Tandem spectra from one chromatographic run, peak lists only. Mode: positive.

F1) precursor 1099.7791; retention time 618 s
[
116.968 | 5
195.036 | 100
877.710 | 1
903.723 | 2
904.744 | 7
905.745 | 35
1099.785 | 95
]

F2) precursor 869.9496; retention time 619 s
[
535.474 | 58
537.491 | 100
547.463 | 22
549.484 | 30
561.467 | 23
561.496 | 81
563.505 | 59
572.570 | 63
573.488 | 13
575.473 | 16
575.506 | 62
577.511 | 34
598.495 | 27
598.587 | 21
599.507 | 20
811.594 | 39
852.741 | 32
852.818 | 32
]

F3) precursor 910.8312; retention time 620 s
[
262.253 | 6
264.269 | 8
269.228 | 5
287.239 | 8
563.505 | 13
575.504 | 5
589.519 | 100
591.535 | 6
606.617 | 6
611.504 | 15
612.609 | 17
613.517 | 26
623.501 | 22
625.517 | 14
630.618 | 8
637.522 | 8
892.847 | 86
893.759 | 37
]

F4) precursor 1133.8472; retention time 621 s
[
59.063 | 5
195.037 | 26
252.285 | 1
253.090 | 100
279.096 | 3
523.478 | 1
873.771 | 6
878.728 | 1
887.759 | 1
903.741 | 1
939.801 | 15
]

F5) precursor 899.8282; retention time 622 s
[
339.290 | 9
575.502 | 28
576.506 | 47
577.518 | 54
578.520 | 83
598.490 | 9
599.502 | 57
600.505 | 94
601.518 | 61
602.520 | 99
603.534 | 21
604.536 | 41
625.518 | 31
626.521 | 65
628.536 | 9
864.748 | 15
882.759 | 100
896.887 | 9
]

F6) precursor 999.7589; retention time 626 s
[
100.114 | 5
116.968 | 6
142.123 | 4
143.116 | 3
195.036 | 100
341.290 | 3
575.521 | 6
577.520 | 5
601.527 | 6
651.541 | 6
652.538 | 17
653.546 | 5
654.554 | 12
698.528 | 3
879.735 | 6
939.748 | 15
957.762 | 6
982.786 | 7
]

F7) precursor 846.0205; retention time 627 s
[
184.070 | 11
369.356 | 32
546.552 | 45
546.568 | 14
547.475 | 29
548.490 | 8
548.577 | 20
549.492 | 100
550.497 | 19
551.497 | 10
573.494 | 69
575.486 | 37
575.503 | 83
576.487 | 8
577.514 | 30
601.525 | 42
787.616 | 31
828.814 | 46
]

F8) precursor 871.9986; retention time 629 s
[
263.237 | 8
549.492 | 8
551.510 | 19
572.572 | 31
573.484 | 40
574.487 | 15
574.591 | 13
575.499 | 100
576.509 | 17
598.485 | 11
599.499 | 63
599.524 | 16
600.517 | 17
600.606 | 14
601.520 | 25
836.719 | 9
854.726 | 24
855.739 | 52
]

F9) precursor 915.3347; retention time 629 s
[
59.063 | 3
609.865 | 8
610.871 | 69
611.878 | 72
612.884 | 49
613.889 | 20
614.892 | 3
912.388 | 1
915.329 | 100
]

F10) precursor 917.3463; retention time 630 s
[
610.872 | 2
610.915 | 2
611.879 | 20
612.883 | 100
613.890 | 75
614.896 | 12
914.387 | 3
917.341 | 82
]

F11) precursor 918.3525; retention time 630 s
[
611.900 | 4
612.885 | 30
613.889 | 100
614.897 | 30
615.895 | 3
915.394 | 3
918.347 | 69
]

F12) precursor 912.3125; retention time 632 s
[
264.270 | 1
563.503 | 1
565.519 | 1
577.518 | 1
591.533 | 7
606.849 | 2
607.852 | 24
608.859 | 26
609.865 | 25
610.871 | 18
611.879 | 12
612.884 | 7
613.519 | 2
613.890 | 3
625.519 | 2
894.861 | 6
895.772 | 2
912.314 | 100
]

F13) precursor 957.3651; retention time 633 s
[
59.063 | 6
100.113 | 2
603.530 | 2
605.540 | 1
651.536 | 1
957.363 | 100
]

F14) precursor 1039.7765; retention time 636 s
[
116.965 | 1
134.977 | 1
180.088 | 2
184.075 | 1
195.036 | 34
578.515 | 2
851.808 | 2
855.735 | 1
857.753 | 2
877.813 | 9
881.754 | 55
882.750 | 3
883.744 | 2
986.776 | 11
1004.765 | 3
1039.762 | 100
]

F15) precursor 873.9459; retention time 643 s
[
287.277 | 8
369.353 | 41
552.503 | 8
573.482 | 14
574.493 | 27
574.597 | 21
575.503 | 57
576.508 | 100
577.515 | 11
578.520 | 11
599.508 | 22
600.506 | 63
601.524 | 17
602.525 | 21
815.700 | 17
855.724 | 8
856.735 | 36
856.866 | 10
]

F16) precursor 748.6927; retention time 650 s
[
83.087 | 5
100.113 | 40
161.131 | 5
175.154 | 1
176.153 | 1
184.074 | 6
203.184 | 2
215.176 | 2
243.222 | 2
319.193 | 24
320.194 | 14
338.197 | 2
369.349 | 27
370.354 | 21
379.209 | 2
379.229 | 3
380.212 | 3
748.690 | 100
]

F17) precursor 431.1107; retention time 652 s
[
116.968 | 15
134.979 | 3
152.990 | 2
195.036 | 73
237.083 | 100
]

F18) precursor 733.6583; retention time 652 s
[
59.063 | 32
184.071 | 5
195.035 | 1
369.354 | 3
731.308 | 1
733.658 | 100
]

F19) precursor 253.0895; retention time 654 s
[
59.063 | 41
88.938 | 2
114.952 | 3
116.968 | 74
134.978 | 5
152.990 | 2
195.036 | 100
253.090 | 11
]

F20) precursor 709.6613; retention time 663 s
[
59.062 | 51
177.112 | 1
369.349 | 1
700.931 | 3
707.377 | 1
709.658 | 100
]

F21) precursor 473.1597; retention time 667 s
[
116.967 | 15
134.976 | 2
152.986 | 1
195.035 | 75
237.082 | 100
279.091 | 9
473.154 | 15
]

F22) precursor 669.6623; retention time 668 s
[
135.117 | 1
147.117 | 2
149.131 | 1
161.131 | 2
162.135 | 1
175.147 | 1
243.210 | 2
244.213 | 1
259.243 | 1
287.272 | 1
369.351 | 59
370.355 | 100
371.361 | 3
372.361 | 1
]

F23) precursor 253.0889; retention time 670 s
[
59.063 | 39
88.938 | 2
114.952 | 2
116.968 | 69
134.979 | 6
152.989 | 3
195.036 | 100
253.088 | 11
]

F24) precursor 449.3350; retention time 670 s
[
58.888 | 5
59.062 | 100
195.030 | 8
195.039 | 34
197.039 | 5
253.084 | 6
253.099 | 9
345.012 | 11
368.340 | 15
373.062 | 4
]

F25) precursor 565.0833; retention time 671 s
[
116.968 | 2
195.036 | 25
237.090 | 1
268.952 | 3
286.967 | 1
310.997 | 5
329.009 | 15
353.039 | 3
369.864 | 3
371.054 | 100
550.619 | 2
565.086 | 8
]

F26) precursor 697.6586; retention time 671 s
[
59.062 | 26
329.245 | 4
369.346 | 2
370.361 | 7
370.377 | 2
398.391 | 4
578.600 | 1
582.537 | 12
697.656 | 100
]

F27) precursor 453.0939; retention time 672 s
[
195.030 | 2
217.017 | 38
217.102 | 3
259.063 | 100
371.154 | 3
392.964 | 2
393.123 | 2
453.097 | 29
]

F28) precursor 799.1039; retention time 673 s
[
217.017 | 53
393.035 | 2
411.045 | 100
587.066 | 4
605.072 | 28
799.104 | 14
]

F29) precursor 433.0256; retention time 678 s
[
116.968 | 9
149.024 | 6
195.038 | 45
196.034 | 20
197.040 | 24
217.021 | 12
237.090 | 17
238.078 | 4
238.093 | 11
238.999 | 100
239.086 | 15
239.112 | 19
314.993 | 11
347.957 | 18
372.952 | 13
372.981 | 7
398.298 | 7
433.027 | 23
]

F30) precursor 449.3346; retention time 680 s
[
59.063 | 67
116.966 | 3
195.040 | 42
196.040 | 18
217.015 | 9
283.142 | 8
322.915 | 6
414.328 | 3
431.302 | 10
449.340 | 100
]

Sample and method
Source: Homo sapiens
This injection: method: positive mode QTOF; clinical group: healthy control; material: fasted plasma
Project: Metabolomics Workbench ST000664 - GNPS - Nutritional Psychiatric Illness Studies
